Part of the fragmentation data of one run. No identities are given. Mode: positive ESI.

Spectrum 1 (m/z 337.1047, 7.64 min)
strong (>30%): 337.1060
medium (5-30%): 335.2133 335.1808 334.3901 311.6653 254.8615 226.0994 195.0671 163.1485 125.0946

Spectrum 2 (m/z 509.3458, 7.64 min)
strong (>30%): 509.3494
medium (5-30%): 507.3359 507.2535 506.3703 493.4166 483.3268 470.3764 434.1561 427.3446 283.2112 267.1477 267.1249 263.0396 244.0205 198.0798 197.0777 195.0643 195.0282 172.1180 133.0830 129.0364 116.1183

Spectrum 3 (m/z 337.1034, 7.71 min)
strong (>30%): 337.1042
medium (5-30%): 335.2121 335.0371 274.1641 159.1007
weak (<5%): 195.9461

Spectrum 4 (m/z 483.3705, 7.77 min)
strong (>30%): 483.3707
medium (5-30%): 481.3845 481.3464 479.3026 479.2328 406.3585 387.3283 227.1263 215.0461 211.0956 195.1004 189.1076 187.1306 187.0925 172.1100 159.1189 159.0411 155.0679 154.0924 126.1033 125.0949 121.1042

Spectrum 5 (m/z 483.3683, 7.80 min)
strong (>30%): 483.3672 95.0847
medium (5-30%): 481.3098 472.2825 450.3626 442.3266 391.3400 339.2359 301.0410 265.1169 237.1873 226.1158 207.2074 189.1166 181.0940 177.0885 171.0951 135.0844 125.0951 121.0998 97.1009 91.0310

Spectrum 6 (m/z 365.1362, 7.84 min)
strong (>30%): 365.1400
medium (5-30%): 363.2722 350.3075 347.1835 324.3647 241.1083 220.7551

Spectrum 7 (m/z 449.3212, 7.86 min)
strong (>30%): 449.3228
medium (5-30%): 447.3418 447.2196 433.3303 429.3762 415.3386 413.4454 395.3450 392.2862 387.3516 337.2692 297.1699 283.0467 281.2203 185.1281 163.0161
weak (<5%): 109.9679

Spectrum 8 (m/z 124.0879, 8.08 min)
strong (>30%): 124.0875
weak (<5%): 79.0571

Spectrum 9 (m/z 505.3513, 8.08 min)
strong (>30%): 505.3524
medium (5-30%): 503.4075 503.3581 496.4790 489.8012 464.3744 459.3242 429.3349 429.3019 427.2784 362.2638 316.2735 281.1335 275.1982 269.0420 262.0326 256.3131 255.9498 221.1159 217.1479 217.1215 111.1195

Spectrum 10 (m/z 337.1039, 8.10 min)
strong (>30%): 337.1025
medium (5-30%): 335.1910 318.2879 313.8693 310.3581 294.8191 166.0659 151.1008 139.0219 123.0447
weak (<5%): 276.3255

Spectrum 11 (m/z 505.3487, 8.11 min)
strong (>30%): 505.3505
medium (5-30%): 503.3979 503.3582 503.3239 503.3080 487.3004 481.3924 445.3680 440.3264 379.3230 337.1773 333.2068 303.1418 299.1984 273.1534 249.1264 243.1124 189.0284 157.1128
weak (<5%): 457.5456 357.1605 320.8690

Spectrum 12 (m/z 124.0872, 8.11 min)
strong (>30%): 124.0865

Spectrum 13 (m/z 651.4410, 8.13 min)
strong (>30%): 651.4411 649.4334 525.3649 409.2397 395.2024 337.1147 305.8728 219.1622 97.1064
medium (5-30%): 635.5003 612.9272 573.4417 477.3542 473.9794 426.4337 395.2347 389.2460 338.1144 281.1428 221.1242 185.1250 141.0886

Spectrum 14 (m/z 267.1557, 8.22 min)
strong (>30%): 267.1577
medium (5-30%): 226.2509 191.1045 175.1409 113.0635 109.1031

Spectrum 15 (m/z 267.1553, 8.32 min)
strong (>30%): 267.1583
medium (5-30%): 265.1133 250.1805 241.1507 191.8949 173.0672 161.0942 140.0027

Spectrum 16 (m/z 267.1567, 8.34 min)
strong (>30%): 267.1571
medium (5-30%): 249.1175 226.2508 224.0932 222.1122 209.1241
weak (<5%): 131.1647

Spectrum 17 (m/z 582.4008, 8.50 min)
strong (>30%): 582.4033
medium (5-30%): 579.9185 579.6596 567.4122 563.3943 546.3639 429.2978 355.7173 337.1083 310.1691 275.1619 273.1735 267.1540 250.2061 231.1990 187.1523 175.1329 174.1535 173.1540 161.0818 115.1104 108.0902

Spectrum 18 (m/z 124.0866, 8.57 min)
strong (>30%): 124.0876
medium (5-30%): 97.0754

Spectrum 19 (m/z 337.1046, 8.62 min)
strong (>30%): 337.1030
medium (5-30%): 335.1781 317.2123 303.8079 279.2664 249.1390 247.2409 167.0812
weak (<5%): 250.2372

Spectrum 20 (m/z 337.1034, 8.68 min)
strong (>30%): 337.1048
medium (5-30%): 335.2869 335.1860 320.2318 301.1731 135.1172 125.0591
weak (<5%): 333.2516 269.1568 103.0187

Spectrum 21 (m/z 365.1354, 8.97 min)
strong (>30%): 365.1345
medium (5-30%): 363.2186 322.1254 252.8711 195.1026 177.1172 168.0709

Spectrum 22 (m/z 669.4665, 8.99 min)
strong (>30%): 669.4645
medium (5-30%): 667.4854 666.9891 666.2076 658.9797 565.3731 544.6975 544.3815 505.3297 428.3021 372.2466 313.1921 301.2129 243.1653 233.1768 231.1907 213.0555 174.1666 173.1541 132.1012 117.0931 115.1110

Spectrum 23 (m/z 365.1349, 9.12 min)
strong (>30%): 365.1392
medium (5-30%): 320.9874 307.1604 251.1269 244.0733 226.0322 209.9110 201.1070 159.0989 158.9608 151.1060

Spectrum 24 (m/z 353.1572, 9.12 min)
strong (>30%): 353.1573
medium (5-30%): 351.2544 351.2127 332.9640 310.3693 291.1961 233.0773 153.1249 152.1089

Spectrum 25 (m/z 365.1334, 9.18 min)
strong (>30%): 363.2910 363.2151 363.1737 351.2535 347.3158 347.2119 293.1322 290.1462 267.1600 221.1421 215.1858 184.8922 178.8869

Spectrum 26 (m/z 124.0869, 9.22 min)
strong (>30%): 124.0870
medium (5-30%): 124.0341 123.0895
weak (<5%): 124.1450 124.0628 123.9720

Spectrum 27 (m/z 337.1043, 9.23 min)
strong (>30%): 337.1052
medium (5-30%): 335.1873

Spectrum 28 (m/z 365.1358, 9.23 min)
strong (>30%): 363.2113 322.9664 308.8549 233.0981 197.0828 171.0975 155.0726
medium (5-30%): 76.0877

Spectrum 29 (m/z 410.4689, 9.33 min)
strong (>30%): 410.4677
medium (5-30%): 405.9941 391.2278 389.9329 358.2400 243.1418 240.8895 232.1974 188.1408 186.0135 107.9686

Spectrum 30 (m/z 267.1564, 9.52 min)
strong (>30%): 267.1550
medium (5-30%): 203.1491 195.1067 192.0533 179.1038

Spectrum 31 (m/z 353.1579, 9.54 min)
strong (>30%): 353.1630 351.2161
medium (5-30%): 351.1793 349.9915 335.3132 335.2001 333.1942 311.2059 308.2549 301.2843 279.2246 211.0935 207.0822 181.0841 115.1080 101.0616

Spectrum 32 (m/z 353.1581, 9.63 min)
strong (>30%): 353.1567 351.2146
medium (5-30%): 351.2066 351.1893 351.1797 349.6636 346.3239 337.2230 337.1828 335.2511 306.8962 292.1494 291.2412 275.1861 226.9470 195.1261 183.1049 173.1494 160.1234 117.0885 115.0738
weak (<5%): 98.1262

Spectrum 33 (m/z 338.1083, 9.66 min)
strong (>30%): 338.1098 149.0960
medium (5-30%): 319.1820 292.2719 134.0892

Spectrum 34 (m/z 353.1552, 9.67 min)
strong (>30%): 353.1596 351.2148
medium (5-30%): 335.2365 322.2741 313.2080 295.1592 233.1723 225.1296 184.8824 127.1166 103.0795 95.0846

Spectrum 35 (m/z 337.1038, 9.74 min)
strong (>30%): 337.1050
medium (5-30%): 335.2265 335.1848 287.2817 271.1212 203.0638 153.0588 101.0575
weak (<5%): 303.3305 277.0490 275.9166 274.7699 125.1328

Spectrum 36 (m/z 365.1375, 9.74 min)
strong (>30%): 365.1377
medium (5-30%): 363.2057 283.1382 243.0883 209.0786 208.1438 195.1316 159.0642 84.0455
weak (<5%): 156.0943

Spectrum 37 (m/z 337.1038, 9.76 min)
strong (>30%): 337.1049
medium (5-30%): 335.1901 320.3000 311.9791 279.1213 268.0150 267.0963 233.1692 209.1102 206.9073 101.0615
weak (<5%): 319.1925 267.1582

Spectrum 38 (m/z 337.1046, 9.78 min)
strong (>30%): 337.1049
medium (5-30%): 318.2326 303.1571 267.1679 257.1564 184.8904 175.1150 122.9503 102.0650 101.0655
weak (<5%): 335.1816 332.0788 208.9202

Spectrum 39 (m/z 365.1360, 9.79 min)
strong (>30%): 365.1396
medium (5-30%): 363.2208 320.8848 318.0621 312.0952 306.1743 305.2133 226.9559

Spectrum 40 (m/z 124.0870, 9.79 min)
strong (>30%): 124.0871
medium (5-30%): 123.9260 123.0917

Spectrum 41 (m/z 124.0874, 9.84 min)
strong (>30%): 124.0872
medium (5-30%): 124.0391 123.9659 123.0938

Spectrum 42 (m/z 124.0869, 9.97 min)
strong (>30%): 124.0872
medium (5-30%): 124.0384 123.9526 123.9149 123.0951 123.0818 123.0540
weak (<5%): 124.1122 123.9703 123.8506

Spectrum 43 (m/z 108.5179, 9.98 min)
strong (>30%): 101.0154 98.9624 98.0123 97.0128 96.9598 91.0218
medium (5-30%): 90.9439

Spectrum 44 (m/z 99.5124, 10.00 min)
strong (>30%): 98.0097 97.9959 97.0264 97.0097 96.0110 89.0207 89.0019 88.0272 88.0090 87.0012 80.9919 79.0732 79.0201
medium (5-30%): 97.9545

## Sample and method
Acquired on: maXis
Run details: method: reverse phase C18, positive ESI, Maxis Impact II; run type: blank
Study: Lululemon clothes study
